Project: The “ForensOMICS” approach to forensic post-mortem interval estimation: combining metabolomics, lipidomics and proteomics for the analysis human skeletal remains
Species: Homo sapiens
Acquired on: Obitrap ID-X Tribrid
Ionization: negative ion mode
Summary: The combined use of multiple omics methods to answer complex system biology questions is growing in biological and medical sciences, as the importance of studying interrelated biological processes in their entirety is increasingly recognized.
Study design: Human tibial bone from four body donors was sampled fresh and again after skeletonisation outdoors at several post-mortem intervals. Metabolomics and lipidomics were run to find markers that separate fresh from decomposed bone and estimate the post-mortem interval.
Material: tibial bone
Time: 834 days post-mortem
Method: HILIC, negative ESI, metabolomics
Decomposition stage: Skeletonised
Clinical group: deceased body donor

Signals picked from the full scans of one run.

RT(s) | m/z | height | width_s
530 | 680.543 | 6.9e4 | 4
530 | 797.397 | 5.2e4 | 51
530 | 672.567 | 1.3e5 | 5
530 | 726.531 | 1.3e5 | 4
530 | 699.585 | 8.6e4 | 5
530 | 504.862 | 8.2e4 | 63
530 | 840.469 | 6.2e4 | 40
530 | 712.607 | 5.8e4 | 7
530 | 886.460 | 5.4e4 | 54
531 | 702.579 | 4.4e4 | 6
532 | 1006.692 | 7.6e4 | 5
532 | 705.533 | 5.2e4 | 5
532 | 646.552 | 1.3e5 | 5
532 | 1084.708 | 1.3e5 | 5
532 | 599.526 | 1.1e5 | 5
532 | 673.571 | 6.9e4 | 6
532 | 674.568 | 5.0e4 | 6
532 | 626.545 | 5.0e4 | 4
532 | 723.533 | 4.9e4 | 4
532 | 1152.694 | 4.6e4 | 5
532 | 887.461 | 4.0e4 | 35
532 | 729.565 | 3.6e4 | 5
533 | 980.676 | 5.7e4 | 5
534 | 1058.692 | 8.9e4 | 5
534 | 814.638 | 4.7e4 | 4
534 | 638.570 | 4.0e4 | 9
536 | 751.407 | 6.8e4 | 70
536 | 641.545 | 6.8e4 | 5
536 | 881.663 | 5.3e4 | 8
536 | 676.562 | 5.3e4 | 5
536 | 958.676 | 4.7e4 | 5
536 | 744.633 | 3.5e4 | 5
537 | 658.552 | 1.6e5 | 5
537 | 614.525 | 1.5e5 | 5
537 | 685.570 | 4.0e4 | 5
537 | 798.651 | 5.1e4 | 6
538 | 847.643 | 1.9e5 | 6
538 | 1061.632 | 1.4e5 | 5
538 | 686.591 | 1.1e5 | 5
538 | 915.629 | 1.1e5 | 6
538 | 550.497 | 4.4e4 | 5
538 | 931.615 | 3.8e4 | 12
538 | 736.567 | 3.5e4 | 6
538 | 987.628 | 1.5e5 | 5
538 | 676.586 | 1.0e5 | 8
538 | 1055.615 | 1.0e5 | 6
538 | 1129.620 | 8.3e4 | 6
538 | 972.657 | 6.6e4 | 10
538 | 1051.603 | 5.8e4 | 4
538 | 654.564 | 5.4e4 | 7
538 | 775.485 | 5.3e4 | 22
538 | 858.573 | 5.0e4 | 34
538 | 971.650 | 4.9e4 | 4
538 | 909.636 | 4.7e4 | 6
538 | 1191.589 | 4.7e4 | 5
538 | 666.557 | 4.6e4 | 6
538 | 1197.607 | 4.6e4 | 4
538 | 874.661 | 4.4e4 | 5
539 | 797.647 | 1.2e5 | 5
539 | 876.674 | 1.1e5 | 5
539 | 931.754 | 7.8e4 | 5
539 | 1123.602 | 7.8e4 | 6
539 | 600.373 | 5.6e4 | 69
539 | 1119.590 | 3.5e4 | 5
540 | 612.554 | 1.8e5 | 5
540 | 761.569 | 1.5e5 | 5
540 | 617.352 | 8.8e4 | 113
540 | 983.616 | 6.8e4 | 7
540 | 916.632 | 6.6e4 | 5
540 | 602.526 | 6.1e4 | 6
540 | 691.390 | 1.1e5 | 6
540 | 1159.722 | 7.3e4 | 6
540 | 772.633 | 4.2e4 | 6
541 | 774.484 | 1.3e5 | 92
541 | 765.622 | 1.2e5 | 5
541 | 733.560 | 9.2e4 | 6
541 | 961.612 | 1.2e5 | 6
541 | 769.620 | 1.1e5 | 6
541 | 1029.600 | 9.1e4 | 4
541 | 1103.605 | 5.1e4 | 6
541 | 640.541 | 3.8e4 | 6
541 | 680.580 | 3.7e4 | 5
542 | 821.627 | 1.7e5 | 5
542 | 889.614 | 9.4e4 | 5
542 | 771.631 | 9.4e4 | 6
542 | 957.601 | 5.9e4 | 5
542 | 519.476 | 5.2e4 | 4
542 | 883.686 | 4.7e4 | 6
542 | 1097.588 | 4.3e4 | 6
542 | 1165.574 | 3.7e4 | 5
543 | 1035.618 | 1.1e5 | 5
543 | 577.554 | 9.3e4 | 11
543 | 650.570 | 7.3e4 | 5
543 | 763.456 | 6.3e4 | 70
543 | 1025.588 | 4.3e4 | 5
543 | 684.423 | 1.9e5 | 106
543 | 791.639 | 4.5e4 | 3
543 | 838.613 | 4.2e4 | 7
543 | 946.642 | 3.9e4 | 7
543 | 945.640 | 3.8e4 | 8
